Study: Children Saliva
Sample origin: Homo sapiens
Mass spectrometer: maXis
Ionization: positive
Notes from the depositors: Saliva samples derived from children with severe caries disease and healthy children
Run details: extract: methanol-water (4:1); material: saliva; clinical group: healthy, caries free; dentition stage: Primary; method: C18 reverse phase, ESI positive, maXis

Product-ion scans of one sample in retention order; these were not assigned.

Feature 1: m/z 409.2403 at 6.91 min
strong (>30%): 102.9823 184.0739 187.0744 198.0186 216.0264 264.2585 312.1655 347.2886 384.2243 387.1750 409.2409
medium (5-30%): 170.0312 199.0527 221.1512 225.0484 243.0333 278.2196 311.1916 325.2816 341.2506 342.1547 348.2959 363.2520 366.2037 367.2228 370.1727 388.2698 390.3006

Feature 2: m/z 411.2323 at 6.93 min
strong (>30%): 102.9821 170.0269 216.0310 384.2198
medium (5-30%): 135.0128 171.0278 184.0698 188.0361 193.0156 199.1444 207.0345 217.0350 225.0388 238.0633 243.0456 259.2455 264.2668 267.1619 285.1791 301.1482 308.1942 324.1449 368.2313 385.2085 387.1635 393.2286 409.2681 411.2280

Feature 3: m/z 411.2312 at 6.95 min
strong (>30%): 144.0757 170.0305 172.0229 184.0735 207.0316 208.0401 225.0408 264.2748 361.1947 393.2222
medium (5-30%): 134.9956 141.9616 181.0839 198.0243 209.0214 216.0302 217.0324 226.0361 307.2064 308.2002 313.1892 315.1568 323.1471 346.1671 369.1855 369.2332 385.2495 386.2377

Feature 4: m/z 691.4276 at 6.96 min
strong (>30%): 357.2073 416.2229
medium (5-30%): 222.1131 236.9066 247.2043 276.1218 322.9309 325.2696 336.1809 337.1010 338.1082 339.1105 345.1055 358.2080 359.2289 361.2415 377.2990 385.1617 403.0082 415.2266 444.2090 544.5902 549.4281 559.3444 577.8610 672.0191 688.5347 688.9259

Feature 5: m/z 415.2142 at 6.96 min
strong (>30%): 415.2137
medium (5-30%): 413.2461
weak (<5%): 99.0855 109.1032 121.0023 130.1559 149.0394 157.0356 157.0543 172.0204 175.0393 177.0864 184.0810 186.0700 206.9276 220.9118 263.0013 274.2043 307.1768 316.2183 329.0841 357.1673 366.1923 369.9946 374.2246 389.1115 399.2786 413.2905

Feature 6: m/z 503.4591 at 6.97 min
strong (>30%): 503.4577
medium (5-30%): 430.3722 431.3664
weak (<5%): 95.0797 123.1152 125.1309 135.1175 146.9958 179.1787 194.1300 243.1970 265.2166 301.2921 310.1799 323.2450 362.2976 364.3293 380.1574 385.2751 402.3733 428.3559 432.3806 433.1852 434.2039 448.9863 483.3679 501.2609 501.3958

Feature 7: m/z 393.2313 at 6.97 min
strong (>30%): 120.9956 135.0108 177.0898 225.0406
medium (5-30%): 102.9848 112.0688 112.1161 120.1492 122.9898 131.0921 177.0564 183.2139 189.0411 193.0173 207.0019 207.0322 207.0981 222.0906 225.0195 283.1510 285.1737 301.1682 308.2192 313.1613 324.1302 366.2113 375.3027 377.3205

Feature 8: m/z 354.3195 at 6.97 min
strong (>30%): 113.0784 161.0981 313.2896 331.3062 354.3235
medium (5-30%): 95.0869 99.0601 127.0917 131.0870 132.0883 182.1064 214.0142 263.2391 264.9724 277.2103 284.9085 295.2306 312.1851 315.0508 332.3004 332.9138 335.7023 336.2973 337.2587 349.3118 352.3156

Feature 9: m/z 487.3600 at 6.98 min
strong (>30%): 487.3590
medium (5-30%): 81.0701 195.0122 207.0961 264.1997 269.0697 285.2266 298.2233 300.0480 349.2714 350.3074 390.8457 415.3445 417.3568 445.2406 449.3168 459.2680 464.1815 470.1987 485.1286 485.2475 485.2878
weak (<5%): 277.1325 315.2602 345.2326 405.2775 416.3548 443.2151

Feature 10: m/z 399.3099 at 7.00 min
strong (>30%): 399.3046
medium (5-30%): 184.0801 210.8930 212.9796 238.9833 262.9274 292.3089 301.1207 353.2271 353.3307 356.2786 359.2611 387.9633 397.2855
weak (<5%): 177.1017 290.1785 345.1886

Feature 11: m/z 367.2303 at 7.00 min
strong (>30%): 312.1718 367.2295
medium (5-30%): 163.1428 235.1573 263.1971 292.1425 309.2113 313.1737 320.0217 321.2206 346.2273
weak (<5%): 311.2132 365.2343 365.2715 365.2954

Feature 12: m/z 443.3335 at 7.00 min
strong (>30%): 443.3312
medium (5-30%): 235.1928 275.8979 383.1763 385.2728 386.1472 395.1818 408.2898 411.3010 412.0163 419.0207 427.2223 441.3362

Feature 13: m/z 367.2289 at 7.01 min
strong (>30%): 367.2315
medium (5-30%): 185.1562 228.1250 241.1363 268.2234 277.0346 308.1263 309.2824 312.1729 313.1718 329.8008 339.2770 349.2985 353.2002 365.1375

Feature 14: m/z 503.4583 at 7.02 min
strong (>30%): 503.4572
medium (5-30%): 89.0910 123.1177 154.0857 183.2061 207.1351 256.7955 276.1448 298.1659 334.1874 337.3263 385.3610 402.3782 415.2683 430.3675 483.4265 488.9556
weak (<5%): 89.0571 197.1360 232.0020 333.1628 347.1627 364.3365 400.2567 405.3958 463.2397 472.3273 477.2171

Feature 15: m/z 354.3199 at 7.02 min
strong (>30%): 99.0634 113.0993 313.2880 313.3533 331.3065 332.3131 335.2933 354.3203
medium (5-30%): 101.0684 111.0585 119.0821 124.0377 127.0866 153.0855 166.0973 195.0999 197.1405 229.8620 253.2369 314.2910 333.2867 336.4154 351.3108 352.3497

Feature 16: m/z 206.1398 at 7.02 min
strong (>30%): 206.1383
medium (5-30%): 125.9878 175.1020 181.9699 188.1161

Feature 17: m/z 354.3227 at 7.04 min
strong (>30%): 313.2904 331.3060 354.3186
medium (5-30%): 77.0057 101.0446 115.9633 117.0720 121.0145 145.0456 158.9649 163.9088 165.0880 167.1082 170.1185 176.0297 179.1733 181.1587 223.1355 237.0566 293.2481 295.2822 299.2307 314.2911 315.2856 331.2510 333.3092 335.2956 352.2760

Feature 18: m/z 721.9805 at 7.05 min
strong (>30%): 213.1994 221.1387 293.2107 296.2921 310.3149 311.3190 333.1969 369.2446 370.2550 371.2267 376.1924 377.2087 381.2738 395.2169 419.2249 460.2731 467.2572 467.3242 473.9618 485.2770 520.1135 531.4547 636.4281 657.0888 658.9509 663.9005 720.0238 721.9792

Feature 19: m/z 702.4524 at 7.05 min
strong (>30%): 702.4451
medium (5-30%): 117.0854 166.0911 177.1105 251.0803 253.9931 343.1915 369.2396 374.7516 382.2556 393.3394 659.4686 699.9613 700.4771
weak (<5%): 133.0905 159.1005 178.1207 217.1568 219.1220 221.1360 227.0921 333.1889 359.1954 371.2279 449.2286 450.2468 544.9380 656.9878

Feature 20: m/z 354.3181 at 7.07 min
strong (>30%): 331.3043 354.3179
medium (5-30%): 85.1007 99.0600 101.0695 113.0751 117.0671 141.0936 155.1255 165.9311 168.1429 229.1276 247.2083 251.2825 261.2340 266.2483 281.2320 286.8589 287.2338 295.1476 299.2587 312.1464 313.2958 338.3344 339.2652 349.3239 352.2499 352.3746

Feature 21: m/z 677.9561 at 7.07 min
strong (>30%): 87.0443 133.0878 177.1230 178.1246 207.1827 213.8958 219.1184 228.1270 344.1862 360.1520 504.1214 571.1331 614.8987 669.4320 675.9790 677.9603
medium (5-30%): 166.0865 182.0437 184.0589 351.2410 352.2328 369.2488 422.3203 517.3330 527.2731 575.9294 595.3401 645.4542

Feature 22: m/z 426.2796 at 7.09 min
strong (>30%): 426.2788
medium (5-30%): 114.0922 136.9930 139.1067 165.0888 165.1604 182.0235 187.0733 239.0888 258.0899 275.0373 369.1987 424.1790 424.2629
weak (<5%): 187.1418 220.9974 316.0303 316.2036 317.7539 351.2040 371.2591 393.3373 424.0350

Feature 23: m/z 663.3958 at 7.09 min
strong (>30%): 343.1945 344.1931
medium (5-30%): 147.0565 194.1216 202.0759 343.2570 345.1906 369.2569 633.8849
weak (<5%): 229.1228 311.2375 319.2225 357.3544 365.2573 369.2288 400.2603 455.1056 455.2549 491.1666 540.0034 547.3906 592.8942 610.2742 613.3738 626.3558 646.7101 660.9422 661.3557

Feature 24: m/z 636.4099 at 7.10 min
strong (>30%): 636.4034
medium (5-30%): 221.1441 286.7153 319.2411 333.1908 625.4036 633.9377 634.4208
weak (<5%): 89.0591 133.1061 177.1074 240.2385 266.0843 312.2575 331.1685 331.1980 339.3024 344.1951 353.2803 369.9076 383.3106 479.3951 509.2739 528.4678 572.4353 593.2161 625.9052 633.8285

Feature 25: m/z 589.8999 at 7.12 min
strong (>30%): 133.0835 177.1137 333.1864 589.8927
medium (5-30%): 85.1005 104.0599 111.0703 166.0921 181.0844 199.1192 219.1742 228.1647 235.0259 285.2843 291.1689 312.2661 317.7035 335.2213 370.1657 374.7639 421.2403 510.3017 515.3667 517.7695 573.0099 581.8729 587.5184 588.3454

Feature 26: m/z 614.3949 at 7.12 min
strong (>30%): 611.9125 614.3947
medium (5-30%): 127.1492 133.0905 143.0151 144.0786 177.0940 177.1221 231.0630 241.0506 243.1298 248.0079 260.9629 330.3093 332.0201 343.1849 385.1677 425.2540 464.9624 467.9910 493.2786 505.4713 548.3530 557.4155 590.2432 603.3876 611.3041 612.4102

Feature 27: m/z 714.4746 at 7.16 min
strong (>30%): 353.2661 384.1929
medium (5-30%): 354.2704 385.1944 425.2211
weak (<5%): 272.0619 272.0759 352.2583 353.2212 353.3163 355.2803 379.3432 380.2430 384.2426 386.1978

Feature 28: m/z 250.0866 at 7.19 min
strong (>30%): 149.1078 204.0773 232.0748 233.0934
medium (5-30%): 172.0172 177.0686 181.0357 205.0851 222.0868 226.9015

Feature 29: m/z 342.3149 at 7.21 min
strong (>30%): 282.2777
medium (5-30%): 97.0998 121.1027 247.2397 265.2479 283.2846 284.2887
weak (<5%): 79.0559 95.0895 100.0676 111.0842 111.1224 123.1150 139.1092 153.1633 171.1597 177.1676 212.1965 221.2198 267.2262 324.2951 340.4181

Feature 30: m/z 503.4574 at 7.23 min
strong (>30%): 503.4559
medium (5-30%): 364.3168 430.3642 431.3729
weak (<5%): 99.0429 123.1155 125.1219 126.0888 138.1249 193.0161 222.1443 278.2459 291.3056 292.3040 362.2458 365.3192 385.3339 401.9760 402.3714 432.3834 433.3866 443.2383 458.2303 481.0001 487.4305 500.2699 501.2857 501.3720

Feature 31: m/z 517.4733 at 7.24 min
strong (>30%): 515.4553 517.4725
medium (5-30%): 123.1145 442.3673 444.3791 445.3891
weak (<5%): 111.0675 124.1192 139.1466 174.0807 187.1030 207.0773 231.9783 275.2283 275.2739 320.3471 331.2986 347.1782 359.2935 369.3542 372.8785 376.3347 378.3481 414.3762 443.3720 471.2466 477.1069 515.3840

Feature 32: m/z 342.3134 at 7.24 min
strong (>30%): 247.2406 282.2764
medium (5-30%): 83.0200 97.1266 109.0985 111.0784 166.0539 220.8770 228.1998 269.1089 282.9330 283.2836 284.2906 300.1062 304.0047 323.2433 323.2986 324.2856 325.2517 326.1485 340.2156 340.3980
weak (<5%): 282.9623

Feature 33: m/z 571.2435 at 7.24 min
strong (>30%): 180.9485 304.0083 499.2071
medium (5-30%): 143.0132 227.0425 258.0015 287.1969 289.1707 293.1952 305.0169 309.0969 324.8398 327.0259 327.2326 369.2415 429.2618 433.3416 437.1618 443.1714 447.3737 472.2085 481.2776 499.1708 509.3235 555.3336 556.1190 569.3290 569.4830

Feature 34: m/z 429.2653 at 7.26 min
strong (>30%): 429.2630
medium (5-30%): 126.9812 171.1048 176.1025 247.2096 329.1744 331.1835 344.8469 345.1770 363.2062 371.2262 383.3287 387.2919 388.1616 401.2574 410.2620 427.2415 427.2970
weak (<5%): 172.0137

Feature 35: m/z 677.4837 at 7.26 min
strong (>30%): 677.4755
medium (5-30%): 201.0603 228.1192 255.9534 329.1740 338.2023 419.2373 546.0986
weak (<5%): 229.0416 239.0015 284.1532 319.2538 331.2045 343.2086 344.0718 361.2204 364.2548 379.2709 399.2956 453.7838 481.3015 487.2803 513.3448 573.1755 624.7374 674.4974 674.6181 675.3781

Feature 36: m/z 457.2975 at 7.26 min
strong (>30%): 329.1733 457.2955
medium (5-30%): 223.9922 256.8171 264.2625 267.2673 272.0580 284.0267 297.1083 313.1858 329.2158 330.1805 331.1761 340.1581 355.1060 366.1493 414.2713 415.2330 420.3645 427.3019 437.8159 441.3073 452.9706 454.3512 455.2722
weak (<5%): 265.2490 397.2204 412.1939

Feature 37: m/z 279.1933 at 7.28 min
strong (>30%): 149.0177 151.1124 189.1220 202.9881 221.0930 226.2154 247.2368 277.2177

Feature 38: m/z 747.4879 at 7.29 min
strong (>30%): 385.2383
medium (5-30%): 172.1181 179.1062 180.1094 228.0003 260.1687 282.2751 304.9814 329.1765 343.1872 363.2366 370.3031 379.2584 380.2900 384.2269 386.2375 387.2523 389.2697 391.2122 393.1855 409.3282 429.3051 430.2936 463.3052 467.2814 509.2541 638.3015 745.5914

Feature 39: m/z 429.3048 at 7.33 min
strong (>30%): 123.1166
medium (5-30%): 105.0011 125.1242 141.9826 149.0940 158.9824 178.8930 186.0589 219.0515 219.9387 232.0693 257.2038 260.9896 284.7936 297.2137 298.7613 369.1354 371.2590 379.2511 387.2948 388.2965 389.3101 401.2505 411.3928 413.3296 427.2498 427.3606
weak (<5%): 149.1362

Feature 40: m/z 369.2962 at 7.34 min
strong (>30%): 369.2975
medium (5-30%): 98.1085 113.0259 166.9844 169.2007 177.0029 179.0958 250.2064 324.3327 325.3370 329.2474 351.2686 367.2483
weak (<5%): 304.3629 365.0460

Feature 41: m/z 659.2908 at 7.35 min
strong (>30%): 659.2869
medium (5-30%): 163.1434 266.8911 305.2469 315.1826 337.0229 344.0159 357.2823 375.1778 376.3124 376.7284 377.1696 378.3303 379.2816 382.1478 391.3002 406.2342 407.2163 410.7812 435.2949 473.1519 486.1826 526.1789 561.3787 604.2624 613.1702 615.9234 639.3304

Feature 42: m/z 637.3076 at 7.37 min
strong (>30%): 581.2375 637.3027
medium (5-30%): 241.1426 309.3091 337.0227 393.0807 525.1861 582.2473 622.8107
weak (<5%): 207.0986 214.1163 280.8232 281.1748 323.2103 335.2443 351.3349 381.3061 394.0952 536.2821 560.1143 581.2989 583.2701 596.7220 612.1115 620.2208 620.5566 634.3780 635.4167

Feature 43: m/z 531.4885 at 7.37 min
strong (>30%): 531.4871
medium (5-30%): 95.0868 123.1200 458.4016 459.3985
weak (<5%): 207.0963 210.0809 222.1907 264.2368 283.1505 307.2818 327.2912 330.7306 332.3317 335.9014 359.2082 365.3586 376.3181 392.3456 403.1865 430.4001 440.4034 456.3669 500.3659 512.2442 515.3200 529.3524 529.4844

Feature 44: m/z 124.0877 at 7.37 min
strong (>30%): 124.0858
medium (5-30%): 115.9648

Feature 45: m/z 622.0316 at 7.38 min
strong (>30%): 622.0247
medium (5-30%): 161.0942 234.1607 248.9849 253.1470 259.0857 267.9412 291.2250 321.2348 323.2191 325.1675 326.1750 331.9512 335.1862 343.2527 351.0935 381.2458 411.9745 413.9836 416.8763 455.9832 475.9937 539.9944 540.0294 542.9833 601.9568
weak (<5%): 353.9615 536.3687

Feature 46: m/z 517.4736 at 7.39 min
strong (>30%): 517.4714
medium (5-30%): 444.3809 445.3865
weak (<5%): 123.1180 154.0918 196.1347 265.1958 361.3067 378.3328 380.3551 398.3762 416.3849 426.3691 446.3998 447.3941 515.4549

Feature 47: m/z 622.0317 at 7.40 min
strong (>30%): 622.0295
medium (5-30%): 80.9393 184.0625 227.9312 229.9265 246.9260 255.0169 274.9289 289.9390 289.9747 313.2244 321.2311 349.9623 353.9497 355.2753 373.9636 455.9795 490.3609 507.1265 539.9991 541.8395 545.8245 557.9974 560.3301 608.6920 620.2607
weak (<5%): 296.2676 319.2242

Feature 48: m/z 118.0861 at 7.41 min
strong (>30%): 118.0873
medium (5-30%): 116.9632 118.1226
weak (<5%): 118.0252

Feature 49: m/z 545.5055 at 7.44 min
strong (>30%): 543.4949 545.5095
medium (5-30%): 124.1219 178.1229 182.1217 229.0340 286.3489 305.3202 307.3357 323.3004 331.3444 355.2683 357.3036 363.3217 371.2004 389.3347 411.2450 420.9950 461.0942 461.7711 470.4205 471.3944 472.4276 506.2357 518.0991 521.1578 527.1380 527.4503

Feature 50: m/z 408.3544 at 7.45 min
strong (>30%): 184.0737 264.2729
medium (5-30%): 99.0382 129.0522 139.0072 166.0916 185.0688 205.1930 218.9376 219.1367 225.0648 265.2644 265.2992 281.2758 308.2047 326.2227 328.1625 349.2371 351.2206 361.2027 367.1893 367.2522 368.3771 389.3385 399.8529 406.3053 406.8406
weak (<5%): 219.0637

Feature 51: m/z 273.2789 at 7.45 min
strong (>30%): 169.1971 171.1178 219.2198 233.1628 254.8918 256.2627
